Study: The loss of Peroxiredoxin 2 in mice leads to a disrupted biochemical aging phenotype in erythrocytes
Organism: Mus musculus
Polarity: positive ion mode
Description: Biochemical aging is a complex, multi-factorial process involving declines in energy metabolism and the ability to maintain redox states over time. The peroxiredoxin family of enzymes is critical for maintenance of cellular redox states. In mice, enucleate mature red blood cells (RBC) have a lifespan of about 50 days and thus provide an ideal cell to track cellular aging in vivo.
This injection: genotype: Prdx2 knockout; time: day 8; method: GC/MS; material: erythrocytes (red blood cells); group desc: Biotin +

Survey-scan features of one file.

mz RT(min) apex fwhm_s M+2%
193.1 8.95 6.0e4 1 -
221.1 8.97 6.6e4 2 -
146.5 8.99 8.6e4 2 -
206.6 8.99 6.6e4 2 -
149.0 8.99 7.3e4 2 -
69.0 8.99 6.4e4 7 -
74.2 9.00 9.3e4 8 -
211.1 9.01 7.0e4 1 -
76.1 9.02 6.9e4 2 -
72.3 9.05 7.2e4 1 -
75.9 9.05 6.9e4 1 -
281.3 9.05 6.7e4 4 -
96.2 9.05 6.2e4 1 -
257.3 9.07 1.1e5 1 -
117.1 9.07 7.0e4 2 -
131.1 9.07 5.8e4 3 -
299.2 9.08 1.0e5 2 -
133.0 9.08 7.9e4 2 -
193.0 9.08 6.9e4 3 -
72.2 9.09 7.3e4 4 -
450.3 9.09 5.8e4 2 -
191.2 9.09 9.0e4 1 -
148.1 9.10 9.4e4 2 -
66.2 9.11 6.5e4 1 -
69.2 9.14 7.8e4 2 -
209.3 9.15 7.0e4 2 -
74.2 9.16 8.7e4 1 -
131.1 9.16 6.0e4 4 -
206.2 9.18 7.1e4 4 -
72.4 9.18 6.9e4 3 -
209.1 9.24 9.2e4 3 -
72.1 9.24 6.4e4 4 -
217.0 9.24 6.3e4 1 -
96.2 9.24 6.0e4 1 -
149.1 9.25 6.9e4 2 -
206.4 9.27 9.4e4 3 -
146.3 9.28 7.9e4 2 -
72.7 9.28 1.5e5 2 -
209.2 9.28 1.0e5 3 -
90.3 9.29 1.7e5 2 -
79.1 9.29 1.6e5 1 -
104.1 9.29 1.4e5 2 -
281.2 9.29 1.1e5 1 -
134.1 9.29 1.0e5 2 -
57.2 9.29 2.7e5 1 -
76.9 9.29 2.7e5 1 -
133.1 9.29 2.6e5 2 -
105.1 9.29 2.4e5 2 -
78.1 9.29 2.0e5 1 -
71.1 9.29 1.9e5 1 -
55.2 9.29 1.6e5 2 -
65.1 9.29 1.5e5 1 -
119.1 9.29 1.0e5 2 -
117.0 9.29 9.8e4 2 -
120.2 9.29 6.5e4 2 -
103.0 9.30 1.2e5 2 -
89.4 9.30 1.2e5 2 -
132.6 9.30 1.1e5 2 -
51.0 9.30 7.7e4 2 -
106.1 9.30 7.5e4 1 -
56.1 9.30 6.3e4 1 -
85.1 9.30 5.9e4 2 -
208.9 9.32 8.1e4 3 -
145.3 9.34 9.8e4 2 -
190.4 9.34 8.1e4 2 -
281.2 9.34 7.4e4 1 -
188.5 9.34 6.9e4 2 -
77.1 9.34 2.0e5 2 -
205.2 9.34 1.3e5 2 -
165.1 9.34 9.1e4 2 -
275.5 9.34 8.6e4 2 -
66.2 9.34 7.0e4 2 -
295.4 9.34 5.9e4 2 -
261.3 9.35 2.3e5 2 -
189.2 9.35 2.0e5 1 -
222.3 9.35 2.0e5 1 -
149.1 9.35 1.6e5 2 -
291.1 9.35 1.5e5 1 -
128.2 9.35 1.3e5 1 -
115.2 9.35 1.1e5 2 -
161.2 9.35 1.1e5 1 -
117.2 9.35 1.1e5 1 -
119.1 9.35 1.1e5 2 -
55.1 9.35 1.0e5 1 -
163.2 9.35 1.0e5 1 -
205.4 9.35 9.2e4 2 -
91.2 9.35 8.8e4 1 -
203.2 9.35 8.7e4 2 -
262.3 9.35 8.5e4 1 -
191.1 9.35 8.5e4 2 -
176.9 9.35 8.2e4 1 -
289.1 9.35 8.1e4 1 -
69.0 9.35 7.5e4 2 -
141.1 9.35 7.1e4 1 -
204.3 9.35 6.7e4 1 -
56.3 9.35 6.5e4 1 -
260.5 9.35 6.3e4 1 -
95.1 9.35 6.3e4 2 -
78.2 9.35 6.3e4 1 -
105.4 9.35 6.2e4 2 -
143.2 9.35 5.8e4 1 -
145.1 9.35 2.0e5 1 -
105.0 9.35 1.7e5 1 -
131.1 9.35 1.1e5 1 -
146.1 9.35 1.1e5 2 -
115.0 9.35 9.2e4 2 -
219.2 9.35 9.0e4 2 -
193.1 9.35 8.5e4 1 -
129.2 9.35 8.3e4 2 -
76.1 9.35 8.2e4 2 -
187.1 9.35 7.1e4 1 -
116.0 9.35 7.1e4 2 -
157.3 9.35 6.8e4 1 -
179.2 9.35 5.9e4 2 -
273.6 9.35 5.8e4 2 -
130.3 9.35 5.8e4 2 -
291.8 9.36 2.3e5 1 -
74.4 9.38 7.3e4 2 -
206.0 9.39 7.3e4 1 -
96.1 9.40 6.5e4 5 -
148.9 9.41 6.3e4 3 -
148.2 9.41 8.0e4 4 -
131.1 9.41 6.9e4 1 -
100.1 9.41 6.7e4 1 -
101.9 9.41 9.0e4 2 -
59.0 9.41 6.8e4 1 -
218.2 9.41 6.1e4 2 -
74.1 9.42 2.1e5 1 -
155.4 9.42 6.8e4 1 -
133.2 9.42 6.2e4 2 -
72.2 9.42 1.1e5 2 -
206.7 9.43 9.4e4 1 -
146.6 9.43 8.0e4 2 -
56.2 9.44 6.1e4 1 -
76.5 9.45 7.5e4 2 -
217.3 9.46 1.2e5 1 -
209.1 9.46 9.0e4 3 -
96.1 9.46 7.6e4 3 -
259.5 9.46 6.9e4 1 -
72.0 9.46 8.4e4 2 -
55.1 9.46 8.0e4 2 -
128.1 9.46 1.4e5 2 -
129.2 9.46 7.7e4 1 -
218.2 9.46 6.9e4 1 -
299.1 9.50 9.8e4 1 -
129.0 9.50 8.1e4 2 -
103.2 9.51 5.7e4 2 -
281.2 9.52 8.6e4 5 -
205.7 9.52 6.2e4 1 -
208.1 9.53 1.6e5 2 -
96.3 9.53 7.4e4 2 -
68.8 9.53 6.1e4 2 -
69.1 9.54 8.7e4 2 -
206.4 9.54 1.1e5 4 -
304.2 9.56 9.5e4 2 -
131.1 9.56 2.6e5 2 -
188.2 9.56 2.5e5 1 -
139.1 9.56 1.7e5 1 -
217.2 9.56 1.6e5 1 -
344.2 9.56 1.3e5 1 -
189.2 9.56 1.3e5 1 -
113.1 9.56 1.2e5 2 -
218.3 9.56 1.2e5 2 -
145.0 9.56 1.2e5 1 -
114.1 9.56 1.2e5 2 -
225.4 9.56 1.1e5 1 -
230.1 9.56 1.0e5 1 -
221.2 9.56 9.9e4 1 -
190.2 9.56 9.5e4 1 -
130.4 9.56 9.2e4 2 -
71.1 9.56 8.9e4 2 -
101.1 9.56 7.7e4 1 -
115.0 9.56 7.2e4 2 -
219.0 9.56 6.1e4 1 -
133.1 9.56 2.3e5 1 10
59.1 9.56 1.6e5 2 -
100.0 9.56 1.6e5 1 -
316.4 9.56 1.5e5 1 -
129.1 9.56 1.5e5 2 -
329.1 9.56 1.5e5 2 -
154.7 9.56 1.5e5 2 -
130.1 9.56 1.3e5 1 -
345.3 9.56 1.2e5 2 -
214.2 9.56 1.1e5 2 -
301.1 9.56 1.1e5 2 -
281.3 9.56 1.1e5 2 -
132.3 9.56 1.0e5 2 -
260.2 9.56 9.2e4 1 -
172.3 9.56 7.7e4 1 -
158.4 9.56 7.2e4 1 -
58.1 9.56 6.8e4 1 -
210.0 9.56 6.4e4 2 -
57.1 9.56 6.3e4 1 -
117.1 9.56 6.3e4 2 -
245.4 9.56 6.2e4 2 -
329.7 9.56 5.8e4 2 -
140.2 9.56 5.7e4 1 -
200.1 9.57 9.2e4 2 -
112.0 9.57 5.9e4 2 -
100.4 9.57 7.3e4 1 -
